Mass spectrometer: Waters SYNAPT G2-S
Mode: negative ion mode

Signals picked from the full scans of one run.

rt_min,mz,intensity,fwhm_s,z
8.28,620.291,1.4e3,26,-
8.28,523.317,1.4e3,5,-
8.28,317.138,1.4e3,10,-
8.28,501.280,1.3e3,36,-
8.28,229.160,1.1e3,6,-
8.28,450.262,1.1e3,17,1
8.28,435.205,7.2e2,6,-
8.28,873.716,5.9e2,22,-
8.28,273.149,5.4e2,4,-
8.28,498.288,5.2e2,5,-
8.28,890.690,5.2e2,26,-
8.28,649.460,3.7e2,13,-
8.28,930.543,3.3e2,15,-
8.28,579.220,3.0e2,11,-
8.30,611.241,1.3e3,4,-
8.30,605.233,8.7e2,9,-
8.30,468.244,8.6e2,23,-
8.30,311.222,4.5e2,10,-
8.30,899.568,3.7e2,31,-
8.30,454.231,2.9e2,9,-
8.30,788.530,2.9e2,8,-
8.32,672.335,7.4e2,9,-
8.32,498.261,6.8e2,40,-
8.32,545.268,6.6e2,41,-
8.32,647.334,5.1e2,10,-
8.32,309.642,4.9e2,22,-
8.34,685.282,8.8e2,7,-
8.34,303.624,8.3e2,17,-
8.34,687.275,3.3e2,11,-
8.35,347.186,1.1e3,37,-
8.35,287.611,9.1e2,17,-
8.35,661.319,7.8e2,9,-
8.35,595.159,3.9e2,13,-
8.37,873.548,1.2e3,8,-
8.37,497.248,1.2e3,10,-
8.37,721.375,1.2e3,5,-
8.37,499.266,1.0e3,37,-
8.37,738.513,7.9e2,15,-
8.37,598.303,7.0e2,17,-
8.37,583.323,5.4e2,17,-
